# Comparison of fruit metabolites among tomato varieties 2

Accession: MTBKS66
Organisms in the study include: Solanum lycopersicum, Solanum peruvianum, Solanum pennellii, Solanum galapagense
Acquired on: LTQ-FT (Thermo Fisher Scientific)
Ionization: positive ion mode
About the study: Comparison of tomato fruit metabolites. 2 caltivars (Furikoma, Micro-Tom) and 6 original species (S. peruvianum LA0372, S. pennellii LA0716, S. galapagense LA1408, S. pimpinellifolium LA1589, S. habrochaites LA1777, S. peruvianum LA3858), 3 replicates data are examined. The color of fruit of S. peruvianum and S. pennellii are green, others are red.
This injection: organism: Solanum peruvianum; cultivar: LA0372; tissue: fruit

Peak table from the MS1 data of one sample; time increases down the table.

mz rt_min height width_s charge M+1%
469.353 30.87 3.1e4 24 - -
143.118 30.87 9.2e3 16 - -
1123.642 30.87 7.0e3 16 - -
540.956 30.87 5.9e3 18 - -
570.324 30.87 5.5e3 14 - -
235.173 30.87 4.9e3 20 - -
782.569 30.90 9.7e3 22 - -
715.552 30.94 6.4e3 10 - -
271.188 30.94 5.7e3 18 - -
714.537 30.97 5.3e3 16 - -
143.101 30.97 3.9e3 18 - -
269.811 31.01 7.5e3 20 - -
810.448 31.01 5.3e3 24 - -
298.274 31.07 5.2e4 8 - -
539.611 31.11 1.2e4 46 - -
1120.726 31.11 9.3e3 73 - -
435.250 31.11 8.7e3 12 - -
236.178 31.11 3.6e3 23 - -
609.290 31.14 2.5e4 72 - -
207.159 31.14 9.2e3 47 - -
198.185 31.17 1.2e4 36 - -
770.403 31.17 9.6e3 28 - -
142.097 31.24 4.4e4 14 - -
309.998 31.24 1.5e4 59 - -
469.353 31.28 3.2e4 29 1 36
769.399 31.28 2.0e4 32 - -
249.206 31.31 3.0e4 33 - -
1118.684 31.31 6.5e3 15 - -
415.198 31.38 7.1e3 16 - -
546.277 31.41 7.0e3 28 - -
811.377 31.41 5.7e3 63 - -
787.410 31.44 1.0e4 11 - -
540.954 31.44 7.9e3 20 - -
236.184 31.50 5.2e4 28 - -
224.185 31.50 1.4e4 14 - -
142.097 31.56 4.1e4 37 - -
377.035 31.56 7.9e3 18 - -
715.553 31.56 7.8e3 33 - -
1102.663 31.56 6.2e3 33 - -
308.000 31.62 1.7e4 43 - -
309.997 31.65 1.2e4 13 - -
142.098 31.65 5.2e3 19 - -
359.748 31.69 1.0e4 8 - -
449.266 31.69 9.0e3 26 - -
551.351 31.72 9.5e3 12 - -
376.041 31.75 2.7e4 116 - -
249.206 31.75 2.7e4 14 - -
539.620 31.75 1.2e4 60 - -
309.997 31.82 1.5e4 8 - -
811.436 31.82 4.8e3 19 - -
249.206 31.86 2.4e4 11 - -
224.186 31.86 1.2e4 19 - -
239.212 31.89 1.2e4 8 - -
359.743 31.93 7.7e3 17 - -
271.188 31.93 6.3e3 30 - -
541.281 31.96 2.9e4 100 - -
609.241 31.96 8.3e3 39 - -
610.302 31.96 5.2e3 19 - -
609.290 32.00 2.6e4 92 - -
377.045 32.00 5.9e3 25 - -
249.206 32.03 2.9e4 25 - -
1103.700 32.03 1.7e4 51 - -
1120.727 32.03 1.1e4 19 - -
215.849 32.07 7.9e3 37 - -
379.043 32.07 5.0e3 21 - -
1101.727 32.10 5.3e3 15 - -
469.347 32.13 7.0e3 35 - -
545.944 32.17 8.9e3 67 - -
1146.751 32.20 6.4e3 17 - -
541.610 32.20 4.4e3 10 - -
142.097 32.24 3.6e4 29 - -
819.412 32.24 1.1e4 10 - -
266.233 32.27 2.8e4 10 - -
380.041 32.34 6.6e3 43 - -
309.998 32.37 1.6e4 67 - -
541.616 32.37 1.1e4 33 - -
1118.686 32.37 9.5e3 12 - -
391.284 32.37 8.7e3 41 - -
294.264 32.41 6.4e3 33 - -
540.621 32.41 5.9e3 26 - -
377.041 32.44 6.6e4 56 - -
266.233 32.44 2.0e4 16 - -
224.186 32.44 9.8e3 16 - -
269.811 32.44 9.7e3 51 - -
1124.642 32.44 7.6e3 43 - -
415.448 32.44 6.3e3 14 - -
143.118 32.47 1.0e4 58 - -
359.742 32.47 8.6e3 14 - -
239.212 32.51 1.1e4 69 - -
757.556 32.54 1.1e4 60 - -
811.377 32.54 5.9e3 24 - -
377.046 32.58 8.5e3 20 - -
142.097 32.61 3.9e4 30 - -
715.554 32.61 7.1e3 31 - -
810.934 32.65 9.4e3 18 - -
195.088 32.65 6.8e3 10 - -
198.185 32.68 1.1e4 60 - -
359.750 32.68 9.4e3 49 - -
541.615 32.71 1.3e4 28 - -
294.264 32.71 7.7e3 12 - -
267.236 32.71 6.7e3 18 - -
1118.682 32.71 5.5e3 18 - -
142.098 32.75 3.3e4 14 - -
380.041 32.75 5.8e3 34 - -
228.196 32.78 4.1e4 8 - -
382.029 32.78 1.3e4 26 - -
610.211 32.78 8.5e3 102 - -
271.188 32.78 7.9e3 14 - -
469.353 32.82 3.8e4 110 1 30
539.612 32.82 1.2e4 46 - -
378.042 32.82 7.6e3 12 - -
546.277 32.82 6.6e3 32 - -
311.994 32.85 7.0e3 14 - -
415.448 32.85 6.8e3 14 - -
551.853 32.85 5.4e3 12 - -
714.551 32.88 2.2e4 199 - -
1102.664 32.91 7.5e3 34 - -
236.184 32.95 5.3e4 14 - -
308.000 32.95 1.8e4 65 - -
224.186 32.95 9.8e3 34 - -
540.956 32.95 7.3e3 26 - -
1495.804 32.98 1.2e4 42 - -
539.620 33.14 1.3e4 41 1 46
239.212 33.17 1.4e4 47 - -
142.098 33.17 4.9e3 16 - -
249.206 33.20 2.7e4 14 - -
266.232 33.24 3.3e4 52 - -
198.185 33.24 8.9e3 27 - -
391.284 33.27 7.9e3 29 - -
379.042 33.31 5.1e3 38 - -
551.351 33.35 1.1e4 59 - -
625.275 33.35 6.5e3 20 - -
309.997 33.38 1.9e4 43 - -
783.571 33.38 8.4e3 50 - -
379.038 33.41 6.6e4 348 - -
541.616 33.41 1.4e4 31 - -
1118.721 33.45 3.1e4 651 - -
300.290 33.45 2.5e4 10 - -
302.305 33.45 1.2e4 8 - -
249.206 33.48 3.9e4 21 - -
269.809 33.48 9.1e3 46 - -
469.353 33.55 3.8e4 25 - -
607.264 33.55 1.9e4 81 - -
812.418 33.55 1.1e4 102 - -
143.118 33.55 1.0e4 40 - -
607.253 33.55 5.1e3 13 - -
378.039 33.62 3.0e4 578 - -
818.913 33.62 1.7e4 11 - -
224.186 33.66 1.1e4 49 - -
359.751 33.66 1.0e4 40 - -
294.264 33.73 2.5e4 29 - -
1101.661 33.73 8.0e3 51 - -
198.185 33.77 1.1e4 42 - -
1118.685 33.77 8.2e3 31 - -
207.159 33.80 8.2e3 52 - -
1120.727 33.84 8.8e3 33 - -
394.299 33.84 6.1e3 12 - -
382.029 33.87 1.5e4 14 - -
415.198 33.87 7.4e3 23 - -
271.188 33.94 3.1e4 29 - -
540.603 33.94 1.3e4 19 - -
609.298 33.94 1.1e4 68 - -
376.042 33.97 3.0e4 24 - -
810.880 33.97 1.3e4 107 - -
810.935 33.97 9.6e3 41 - -
267.236 34.00 6.4e4 19 - -
404.206 34.00 4.4e4 11 - -
811.436 34.00 3.9e3 22 - -
249.204 34.03 3.0e4 9 - -
380.028 34.03 2.0e4 34 - -
469.347 34.03 5.8e3 19 - -
541.616 34.06 1.2e4 16 - -
418.223 34.06 1.2e4 12 - -
762.211 34.09 5.9e4 14 1 38
995.454 34.09 5.8e4 12 1 67
811.309 34.09 3.8e4 8 1 41
142.097 34.09 3.7e4 50 - -
287.162 34.09 2.0e4 21 - -
285.133 34.09 1.7e4 8 - -
432.238 34.09 1.5e4 8 - -
762.194 34.09 1.1e4 12 - -
810.949 34.09 6.8e3 12 - -
280.248 34.12 3.9e4 21 - -
621.354 34.12 1.6e4 8 - -
766.205 34.12 1.5e4 16 - -
387.184 34.12 1.4e4 7 - -
546.278 34.12 9.4e3 28 - -
764.192 34.12 7.8e3 10 - -
541.281 34.14 3.4e4 79 - -
425.136 34.14 1.3e4 14 - -
812.414 34.14 1.0e4 10 - -
541.274 34.20 9.0e3 22 - -
143.060 34.23 6.4e3 12 - -
236.184 34.29 6.1e4 32 - -
266.236 34.32 1.2e4 28 - -
610.294 34.32 8.5e3 8 - -
143.118 34.34 1.0e4 12 - -
1123.641 34.43 1.8e4 27 - -
309.998 34.43 1.7e4 95 - -
810.379 34.43 1.7e4 21 - -
505.177 34.43 1.3e4 9 - -
716.507 34.46 2.1e4 9 - -
505.171 34.49 6.6e4 9 - -
861.340 34.49 1.7e4 10 - -
610.209 34.49 1.3e4 10 - -
810.878 34.52 1.4e4 62 - -
254.091 34.54 3.3e4 12 - -
249.206 34.65 5.5e4 14 1 19
541.281 34.65 2.5e4 24 - -
239.211 34.68 1.1e4 10 - -
376.042 34.71 2.8e4 14 - -
665.353 34.71 2.2e4 9 - -
469.353 34.74 3.7e4 39 - -
294.264 34.74 1.4e4 46 - -
476.277 34.74 1.3e4 7 - -
812.417 34.74 1.1e4 52 - -
280.248 34.74 7.6e3 16 - -
378.038 34.76 2.9e4 52 - -
540.938 34.76 1.3e4 29 - -
239.212 34.76 1.1e4 15 - -
249.207 34.80 4.2e4 11 - -
198.185 34.89 1.2e4 20 - -
716.537 34.89 5.8e3 42 - -
250.209 34.92 8.1e3 7 - -
539.618 34.95 1.4e4 45 - -
224.186 34.95 1.2e4 54 - -
1101.622 34.95 6.0e3 17 - -
382.029 34.98 1.3e4 24 - -
380.042 34.98 8.2e3 38 - -
717.510 34.98 7.1e3 18 - -
1124.643 34.98 6.4e3 17 - -
541.281 35.01 2.9e4 40 - -
470.357 35.01 1.4e4 58 - -
539.628 35.01 8.8e3 13 - -
359.749 35.05 9.4e3 11 - -
376.042 35.11 3.1e4 15 - -
380.028 35.11 1.9e4 9 - -
142.098 35.20 2.6e4 13 - -
143.118 35.20 7.3e3 14 - -
343.266 35.20 6.2e3 13 - -
327.271 35.23 6.1e3 9 - -
1140.615 35.23 5.5e3 9 - -
249.206 35.26 4.9e4 84 - -
1118.685 35.26 5.5e3 27 - -
143.060 35.29 5.2e3 13 - -
236.184 35.32 6.0e4 7 - -
818.412 35.32 1.7e4 112 - -
308.001 35.32 1.6e4 107 - -
359.751 35.35 1.2e4 12 - -
1120.727 35.35 1.1e4 67 - -
359.743 35.35 1.1e4 29 - -
269.809 35.35 9.6e3 20 - -
1139.612 35.35 5.4e3 16 - -
280.248 35.38 6.7e3 12 - -
717.510 35.38 6.6e3 18 - -
266.233 35.41 5.8e4 14 - -
415.197 35.41 1.4e4 11 - -
143.118 35.41 1.1e4 27 - -
744.554 35.41 8.4e3 29 - -
215.849 35.41 7.9e3 20 - -
783.572 35.41 7.0e3 23 - -
371.327 35.44 2.5e4 11 - -
551.853 35.44 6.7e3 21 - -
324.207 35.44 6.2e3 20 - -
609.291 35.47 3.6e4 207 - -
294.264 35.49 1.1e4 20 - -
235.237 35.49 3.9e3 18 - -
607.347 35.52 1.3e4 18 - -
540.938 35.52 1.2e4 23 - -
239.212 35.56 1.0e4 38 - -
378.045 35.56 6.8e3 18 - -
546.278 35.59 1.0e4 14 - -
267.236 35.59 1.0e4 54 - -
345.282 35.59 8.2e3 39 - -
611.277 35.59 8.1e3 18 - -
1124.642 35.59 5.6e3 27 - -
382.029 35.61 1.5e4 55 - -
810.935 35.61 1.2e4 41 - -
625.358 35.64 1.3e4 32 - -
610.294 35.64 7.4e3 43 - -
714.550 35.64 6.4e3 13 - -
253.086 35.67 4.4e4 12 1 16
239.212 35.67 1.1e4 23 - -
717.499 35.67 5.5e3 9 - -
198.185 35.70 1.1e4 19 - -
610.212 35.70 9.5e3 72 - -
266.233 35.73 5.1e4 23 - -
607.347 35.73 1.3e4 21 - -
1141.662 35.73 6.5e3 12 - -
1118.683 35.73 6.0e3 16 - -
379.040 35.79 6.5e4 11 - -
541.615 35.79 1.7e4 30 - -
541.281 35.85 3.8e4 87 - -
253.086 35.85 3.1e4 18 - -
810.880 35.85 1.1e4 14 - -
143.118 35.85 9.1e3 30 - -
311.995 35.85 7.8e3 21 - -
142.097 35.94 3.0e4 13 - -
518.324 35.97 2.8e4 9 - -
309.998 35.97 1.9e4 34 - -
236.178 36.00 5.9e3 16 - -
266.233 36.03 4.7e4 51 - -
142.097 36.06 2.7e4 7 - -
224.186 36.06 8.6e3 42 - -
470.357 36.09 1.1e4 39 - -
811.384 36.09 6.0e3 26 - -
610.212 36.12 4.7e3 12 - -
198.185 36.15 1.2e4 18 - -
609.241 36.15 5.4e3 21 - -
1141.656 36.15 4.2e3 7 - -
253.086 36.18 3.3e4 12 - -
380.042 36.18 7.0e3 41 - -
810.396 36.20 2.7e4 9 - -
294.264 36.20 1.1e4 42 - -
812.419 36.20 9.2e3 10 - -
541.272 36.20 4.8e3 10 - -
376.042 36.23 2.9e4 35 - -
551.854 36.23 6.5e3 15 - -
810.432 36.26 1.3e4 51 - -
717.510 36.26 8.9e3 36 - -
540.955 36.26 7.1e3 10 - -
331.002 36.28 3.7e4 15 - -
235.183 36.28 2.6e4 6 - -
612.290 36.28 5.8e3 10 - -
637.359 36.34 8.5e3 15 - -
329.008 36.34 8.5e3 13 - -
311.994 36.37 7.0e3 25 - -
235.176 36.37 5.5e3 24 - -
253.086 36.42 2.7e4 30 - -
271.188 36.42 1.1e4 41 - -
470.357 36.48 1.0e4 35 - -
381.036 36.54 2.2e4 40 - -
794.426 36.54 2.1e4 15 - -
198.185 36.54 9.6e3 40 - -
540.939 36.57 1.2e4 22 - -
611.270 36.57 8.1e3 9 - -
610.211 36.57 7.9e3 11 - -
540.620 36.57 5.9e3 28 3 76
518.325 36.63 1.3e4 7 - -
810.935 36.63 9.4e3 42 - -
812.421 36.63 9.0e3 11 - -
810.447 36.63 5.5e3 26 - -
810.899 36.66 1.7e4 7 - -
143.060 36.66 8.4e3 36 - -
1118.682 36.73 7.7e3 17 - -
1124.644 36.76 7.4e3 33 - -
253.086 36.79 2.5e4 37 - -
757.541 36.79 6.2e3 22 - -
469.347 36.85 9.0e3 17 - -
343.266 36.85 8.7e3 58 - -
610.212 36.85 6.3e3 24 - -
811.379 36.85 6.2e3 13 - -
649.358 36.88 1.5e4 8 - -
810.882 36.88 1.3e4 79 - -
308.001 36.91 1.9e4 97 - -
541.615 36.91 1.2e4 45 - -
235.176 36.94 9.0e3 13 - -
469.354 36.98 4.2e4 146 - -
309.998 36.98 1.9e4 94 - -
1120.726 36.98 9.6e3 13 - -
327.008 36.98 7.4e3 21 - -
695.465 37.01 1.1e4 38 - -
143.118 37.01 9.7e3 62 - -
756.571 37.04 8.1e3 28 - -
266.233 37.06 4.8e4 16 - -
142.097 37.06 2.8e4 32 - -
327.271 37.12 5.7e3 12 - -
207.159 37.14 6.4e3 17 - -
382.029 37.17 1.5e4 74 - -
541.614 37.20 1.1e4 46 - -
236.169 37.20 4.7e3 17 - -
266.233 37.22 3.7e4 14 - -
810.397 37.22 2.6e4 29 - -
470.357 37.22 1.4e4 100 - -
783.572 37.22 9.4e3 25 - -
324.207 37.22 6.5e3 12 - -
142.097 37.25 2.3e4 7 - -
1253.529 37.25 1.0e4 15 - -
1102.700 37.34 3.6e4 993 - -
284.331 37.37 5.9e4 10 - -
399.394 37.37 4.9e4 6 1 31
253.086 37.37 2.2e4 46 - -
308.001 37.37 1.5e4 12 - -
546.279 37.37 8.8e3 11 - -
399.395 37.42 6.6e4 8 1 23
382.029 37.42 1.2e4 15 - -
271.188 37.48 8.6e3 19 - -
308.001 37.50 1.7e4 19 - -
810.883 37.50 1.3e4 21 - -
610.297 37.50 5.7e3 17 - -
811.918 37.53 3.5e4 885 - -
142.097 37.53 1.8e4 7 - -
545.944 37.53 1.6e4 17 - -
611.275 37.53 5.5e3 32 - -
470.357 37.57 9.7e3 12 - -
237.187 37.60 7.9e3 37 - -
249.206 37.63 3.6e4 34 - -
345.282 37.63 8.3e3 34 - -
754.540 37.66 9.2e3 31 - -
378.045 37.66 7.8e3 36 - -
